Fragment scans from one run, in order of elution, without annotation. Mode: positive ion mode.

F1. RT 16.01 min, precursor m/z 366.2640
- MZ 201.0447 INT 5
- MZ 279.0921 INT 100
- MZ 366.2628 INT 17

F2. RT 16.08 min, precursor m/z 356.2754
- MZ 209.1194 INT 17
- MZ 223.0926 INT 12
- MZ 227.1247 INT 100
- MZ 233.1507 INT 9
- MZ 242.9186 INT 18
- MZ 242.9317 INT 18
- MZ 253.1623 INT 12
- MZ 255.1234 INT 50
- MZ 260.9373 INT 57
- MZ 278.9437 INT 16
- MZ 295.9496 INT 37
- MZ 295.9620 INT 27
- MZ 297.1552 INT 10
- MZ 311.1666 INT 34
- MZ 314.1964 INT 14
- MZ 321.2431 INT 14
- MZ 338.1722 INT 22
- MZ 338.2690 INT 11
- MZ 339.1119 INT 14
- MZ 339.2124 INT 29
- MZ 339.2790 INT 14
- MZ 356.2736 INT 55

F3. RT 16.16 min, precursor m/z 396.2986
- MZ 208.1181 INT 8
- MZ 231.9676 INT 17
- MZ 259.0515 INT 26
- MZ 265.1995 INT 36
- MZ 273.1103 INT 9
- MZ 275.9362 INT 100
- MZ 275.9505 INT 64
- MZ 289.9473 INT 37
- MZ 295.0878 INT 9
- MZ 295.1302 INT 19
- MZ 295.1999 INT 94
- MZ 309.1981 INT 58
- MZ 311.1093 INT 97
- MZ 311.1204 INT 19
- MZ 335.8972 INT 10
- MZ 336.0036 INT 70
- MZ 337.1827 INT 20
- MZ 360.2120 INT 42
- MZ 361.3124 INT 83
- MZ 379.1399 INT 11
- MZ 379.2031 INT 64
- MZ 379.2734 INT 75

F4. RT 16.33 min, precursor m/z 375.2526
- MZ 211.0237 INT 22
- MZ 237.0087 INT 7
- MZ 244.8935 INT 10
- MZ 254.9877 INT 10
- MZ 255.0903 INT 6
- MZ 256.9649 INT 100
- MZ 256.9867 INT 8
- MZ 271.0489 INT 9
- MZ 274.9790 INT 10
- MZ 314.9263 INT 27
- MZ 314.9438 INT 18
- MZ 314.9854 INT 24
- MZ 315.0083 INT 22
- MZ 315.0417 INT 15
- MZ 317.1753 INT 7
- MZ 330.9841 INT 6
- MZ 331.0046 INT 16
- MZ 339.1610 INT 6
- MZ 339.1974 INT 6
- MZ 356.9199 INT 10
- MZ 358.3078 INT 6
- MZ 375.2548 INT 7

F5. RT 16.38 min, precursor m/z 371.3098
- MZ 250.9788 INT 50
- MZ 266.9971 INT 19
- MZ 284.1546 INT 20
- MZ 310.9725 INT 21
- MZ 311.0006 INT 21
- MZ 311.0358 INT 65
- MZ 311.0591 INT 28
- MZ 329.1876 INT 21
- MZ 336.9434 INT 7
- MZ 353.2163 INT 7
- MZ 354.1692 INT 7
- MZ 354.2322 INT 22
- MZ 355.0772 INT 64
- MZ 371.3126 INT 100

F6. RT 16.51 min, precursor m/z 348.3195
- MZ 183.9871 INT 7
- MZ 227.9320 INT 7
- MZ 228.9645 INT 7
- MZ 235.0362 INT 6
- MZ 244.0479 INT 11
- MZ 244.0568 INT 6
- MZ 252.9964 INT 24
- MZ 253.0449 INT 9
- MZ 254.9935 INT 19
- MZ 265.2114 INT 6
- MZ 276.9005 INT 7
- MZ 287.9755 INT 8
- MZ 288.0415 INT 8
- MZ 288.0698 INT 8
- MZ 294.9127 INT 10
- MZ 295.2307 INT 9
- MZ 306.1963 INT 11
- MZ 313.2678 INT 20
- MZ 331.0028 INT 100
- MZ 331.1796 INT 19
- MZ 331.2785 INT 6
- MZ 331.2946 INT 19

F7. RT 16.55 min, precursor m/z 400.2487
- MZ 257.9698 INT 7
- MZ 271.1496 INT 82
- MZ 280.0519 INT 25
- MZ 300.1653 INT 47
- MZ 314.9591 INT 15
- MZ 338.9746 INT 12
- MZ 339.9563 INT 32
- MZ 339.9683 INT 8
- MZ 339.9943 INT 24
- MZ 340.0188 INT 16
- MZ 383.2790 INT 100

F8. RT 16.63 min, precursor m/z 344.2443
- MZ 250.9995 INT 9
- MZ 327.0074 INT 41
- MZ 327.0781 INT 100
- MZ 327.1989 INT 14

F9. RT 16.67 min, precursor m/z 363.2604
- MZ 198.9619 INT 14
- MZ 225.9267 INT 15
- MZ 241.0195 INT 18
- MZ 242.9490 INT 15
- MZ 242.9621 INT 24
- MZ 242.9843 INT 100
- MZ 243.0143 INT 79
- MZ 251.0476 INT 49
- MZ 259.0596 INT 44
- MZ 280.2084 INT 13
- MZ 285.0270 INT 36
- MZ 285.9412 INT 84
- MZ 299.1619 INT 13
- MZ 302.8767 INT 14
- MZ 302.9711 INT 41
- MZ 302.9891 INT 27
- MZ 303.0180 INT 83
- MZ 303.0672 INT 37
- MZ 303.2158 INT 17
- MZ 321.1896 INT 14
- MZ 344.9437 INT 14
- MZ 363.2617 INT 48

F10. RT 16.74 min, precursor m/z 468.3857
- MZ 283.1752 INT 84
- MZ 367.2245 INT 4
- MZ 408.1093 INT 14
- MZ 427.2772 INT 6
- MZ 451.3632 INT 23
- MZ 468.3859 INT 100

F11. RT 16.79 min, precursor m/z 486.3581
- MZ 357.1681 INT 19
- MZ 382.0056 INT 20
- MZ 399.2565 INT 100
- MZ 401.1371 INT 10
- MZ 401.1894 INT 40
- MZ 413.2668 INT 10
- MZ 426.0491 INT 10
- MZ 451.2483 INT 21
- MZ 469.1814 INT 43

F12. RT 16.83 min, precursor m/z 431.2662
- MZ 288.1457 INT 16
- MZ 305.0744 INT 16
- MZ 305.1496 INT 32
- MZ 308.9521 INT 36
- MZ 310.9361 INT 40
- MZ 326.9235 INT 17
- MZ 326.9346 INT 89
- MZ 327.0163 INT 41
- MZ 327.0412 INT 33
- MZ 336.9114 INT 34
- MZ 348.1276 INT 17
- MZ 348.2013 INT 17
- MZ 349.0587 INT 56
- MZ 368.9850 INT 18
- MZ 370.9390 INT 31
- MZ 370.9967 INT 18
- MZ 371.0946 INT 18
- MZ 371.1602 INT 57
- MZ 378.9050 INT 27
- MZ 378.9247 INT 80
- MZ 395.9458 INT 18
- MZ 431.2622 INT 100

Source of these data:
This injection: run type: pooled QC
Data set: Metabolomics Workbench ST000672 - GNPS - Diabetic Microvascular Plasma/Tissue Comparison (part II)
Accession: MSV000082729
